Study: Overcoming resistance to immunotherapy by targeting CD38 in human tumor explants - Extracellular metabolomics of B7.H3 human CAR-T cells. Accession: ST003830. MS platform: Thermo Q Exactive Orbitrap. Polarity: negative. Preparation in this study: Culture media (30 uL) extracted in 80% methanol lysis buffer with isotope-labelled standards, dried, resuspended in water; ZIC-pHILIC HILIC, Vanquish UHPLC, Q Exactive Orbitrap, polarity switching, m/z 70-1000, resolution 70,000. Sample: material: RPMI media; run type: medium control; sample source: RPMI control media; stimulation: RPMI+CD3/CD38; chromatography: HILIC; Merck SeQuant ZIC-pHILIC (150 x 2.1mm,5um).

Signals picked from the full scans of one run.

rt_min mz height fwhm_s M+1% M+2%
3.04 227.019 3.4e6 12 10 -
3.06 94.980 1.9e7 9 - -
3.10 121.029 2.5e7 14 8 -
3.18 353.049 2.8e8 16 21 4
3.18 375.030 5.0e6 17 21 4
3.20 176.020 6.9e6 16 23 -
3.26 94.980 1.9e7 6 - -
3.26 259.045 8.2e6 16 9 2
3.27 111.008 1.4e7 10 5 1
3.31 117.055 3.0e6 23 6 -
3.45 267.090 4.6e6 26 - -
3.49 124.991 3.8e6 12 2 4
3.53 183.066 3.1e6 12 10 -
3.72 229.035 6.0e6 23 10 2
3.72 137.035 4.4e6 19 - -
3.74 168.066 2.2e7 16 9 -
3.74 150.056 4.1e6 16 9 -
3.80 129.019 2.7e7 12 5 1
3.80 111.008 4.8e6 12 6 -
3.80 154.014 4.7e6 15 6 -
3.80 101.024 4.0e6 12 4 -
3.84 135.056 5.7e6 59 8 -
3.86 94.980 2.2e7 16 - -
3.86 99.009 3.0e6 12 4 -
3.91 106.041 3.3e6 5 - -
3.93 111.020 8.1e6 12 5 -
4.03 289.101 7.7e6 31 16 5
4.03 204.066 4.0e6 16 11 -
4.05 94.980 2.2e7 13 1 -
4.05 153.067 2.2e7 29 8 1
4.05 511.131 5.7e6 22 23 5
4.07 255.062 9.5e6 31 - -
4.09 245.030 3.1e6 20 11 19
4.13 121.040 5.7e6 32 - -
4.13 106.041 4.3e6 6 - -
4.13 107.036 3.1e6 6 - -
4.14 123.056 2.7e7 31 6 -
4.26 607.171 4.7e6 21 - -
4.26 111.008 3.1e6 20 - -
4.28 394.965 6.6e6 28 - -
4.28 103.040 3.9e6 25 5 -
4.39 94.980 2.2e7 14 - -
4.39 288.108 3.4e6 20 15 -
4.45 117.034 4.5e6 6 - -
4.51 228.126 8.5e7 49 6 1
4.51 106.041 4.6e6 6 6 -
4.51 107.036 4.2e6 5 - -
4.51 137.072 3.3e6 42 7 -
4.53 373.084 4.3e6 54 17 4
4.57 326.124 4.7e6 33 - -
4.57 243.080 4.3e6 34 - -
4.59 129.019 5.5e6 8 - -
4.60 94.980 2.2e7 5 - -
4.62 112.051 4.5e7 15 4 -
4.62 196.072 6.7e6 37 - -
4.62 73.029 4.3e6 13 - -
4.64 94.980 2.0e7 8 - -
4.68 175.024 9.1e6 25 9 -
4.68 287.040 6.8e6 26 - -
4.70 129.019 8.5e6 8 6 -
4.72 106.041 7.5e6 5 - -
4.72 117.034 4.7e6 24 - -
4.72 132.056 3.5e6 5 - -
4.74 110.975 4.1e6 17 - -
4.78 218.103 2.7e7 39 10 -
4.78 166.017 1.1e7 6 - -
4.78 130.087 3.4e6 8 - -
4.80 639.151 9.2e6 26 32 9
4.80 111.020 3.5e6 7 - -
4.82 273.124 4.5e6 54 20 -
4.83 194.045 4.2e6 31 12 9
4.85 229.134 3.0e7 53 16 -
4.85 147.045 8.5e6 8 10 -
4.87 164.071 2.6e8 17 10 -
4.87 307.112 2.1e8 54 16 4
4.87 351.102 7.7e6 53 17 5
4.87 111.020 4.5e6 11 - -
4.87 144.066 3.3e6 43 - -
4.91 174.099 2.2e7 16 - -
4.91 147.045 8.4e6 9 - -
4.91 130.087 6.0e6 8 - -
4.93 703.213 1.1e7 23 39 -
4.93 243.062 6.0e6 16 10 -
4.93 309.117 3.0e6 54 - -
4.95 166.018 2.2e7 30 4 4
5.03 130.087 8.7e6 8 - -
5.10 181.050 4.6e6 29 10 -
5.14 202.108 3.7e6 40 12 -
5.18 94.980 2.0e7 8 - -
5.22 91.040 4.7e6 7 3 -
5.24 292.140 1.2e7 41 14 -
5.26 135.031 2.1e7 16 5 -
5.28 91.040 4.5e6 7 4 -
5.29 128.035 3.0e6 37 - -
5.31 89.024 1.1e7 5 - -
5.35 413.083 3.6e6 43 20 -
5.37 171.077 3.4e6 16 - -
5.37 200.056 3.3e6 18 - -
5.39 94.980 2.0e7 31 - -
5.43 147.030 2.9e7 14 5 1
5.43 137.104 1.4e7 6 - -
5.43 129.019 3.9e6 14 5 -
5.43 359.062 3.2e6 34 - -
5.43 172.958 3.1e6 23 - -
5.45 303.052 1.8e7 8 13 -
5.45 245.047 1.5e7 11 9 -
5.45 302.056 3.9e6 8 - -
5.45 259.045 3.4e6 39 - -
5.47 251.003 4.3e6 14 - -
5.47 244.050 3.9e6 11 11 36
5.49 89.024 8.5e7 10 - -
5.50 137.104 1.9e7 5 - -
5.52 130.087 8.0e8 17 7 -
5.54 89.024 1.1e8 9 - -
5.56 130.082 5.2e6 16 - -
5.64 89.024 1.3e8 5 - -
5.83 90.028 4.9e6 33 - -
5.93 130.091 4.5e6 16 - -
5.94 245.030 3.6e6 41 11 -
5.98 137.104 1.5e7 13 - -
5.98 130.092 4.4e6 18 - -
5.98 107.036 4.0e6 5 - -
6.00 130.082 4.5e6 17 - -
6.00 175.024 4.1e6 54 8 -
6.02 89.024 1.4e8 7 - -
6.02 305.051 1.7e7 46 13 -
6.02 145.014 3.5e6 37 9 -
6.02 270.975 3.3e6 34 - -
6.04 165.077 3.3e6 14 - -
6.08 263.094 4.7e6 14 11 -
6.10 94.980 5.0e6 9 - -
6.21 89.024 1.5e8 13 - -
6.29 203.082 4.7e7 20 11 1
6.29 131.090 6.5e6 8 - -
6.29 302.051 4.9e6 24 16 -
6.31 142.998 5.2e6 23 7 -
6.33 90.028 5.4e6 13 2 -
6.38 320.062 8.7e6 24 15 3
6.42 187.042 2.9e8 26 7 1
6.42 89.024 1.8e8 6 3 1
6.42 186.045 7.1e7 25 - -
6.42 148.043 5.5e7 18 5 5
6.42 289.037 1.4e7 5 9 -
6.42 247.063 6.4e6 18 12 -
6.42 131.090 6.2e6 3 - -
6.42 154.057 5.4e6 17 - -
6.42 172.958 4.3e6 5 - -
6.42 115.020 3.3e6 22 - -
6.42 288.040 3.1e6 5 - -
6.44 219.068 2.2e7 11 7 1
6.44 218.071 5.1e6 11 10 30
6.46 221.012 7.9e6 6 4 -
6.46 107.036 5.3e6 5 - -
6.46 131.090 3.6e6 20 - -
6.50 89.024 1.4e8 15 4 -
6.52 181.071 3.4e6 15 7 -
6.83 243.062 3.5e6 14 11 2
6.98 116.071 3.0e6 5 - -
7.06 146.966 5.4e6 22 - -
7.06 254.015 3.1e6 44 8 -
7.12 213.012 4.3e6 7 - -
7.16 257.077 2.9e7 6 11 -
7.16 111.008 1.5e7 8 5 -
7.16 279.059 1.3e7 8 11 -
7.16 323.062 4.6e6 7 - -
7.16 278.124 3.2e6 9 10 -
7.16 320.062 3.1e6 5 17 -
7.18 128.035 1.8e9 8 6 1
7.18 173.009 1.6e8 7 6 1
7.18 239.059 7.8e6 6 - -
7.18 122.085 6.4e6 7 - -
7.18 129.032 5.5e6 8 - -
7.19 129.019 7.9e6 7 8 -
7.19 101.024 7.3e6 9 5 -
7.21 189.040 3.5e7 8 7 1
7.21 124.991 1.6e7 6 - -
7.21 147.030 1.5e7 7 4 -
7.21 119.035 6.3e6 8 - -
7.21 87.009 3.5e6 9 - -
7.21 124.988 3.4e6 8 - -
7.23 128.038 1.5e7 10 - -
7.23 128.041 8.4e6 9 - -
7.23 136.040 6.2e6 6 11 -
7.23 150.017 5.3e6 13 - -
7.23 187.024 3.7e6 9 11 -
7.23 172.025 3.1e6 9 - -
7.25 116.071 2.4e8 11 6 -
7.25 122.085 9.5e6 8 - -
7.25 75.009 7.2e6 8 - -
7.25 159.010 3.6e6 6 - -
7.27 276.108 4.7e6 10 14 -
7.29 175.024 4.7e6 9 8 -
7.33 151.026 3.8e7 8 6 1
7.35 86.025 4.3e6 10 - -
7.37 89.024 2.0e7 30 - -
7.37 120.070 7.7e6 14 - -
7.39 114.056 1.6e8 14 6 -
7.39 233.030 1.5e7 9 9 2
7.39 115.003 5.8e6 8 6 -
7.41 126.905 4.6e6 6 - -
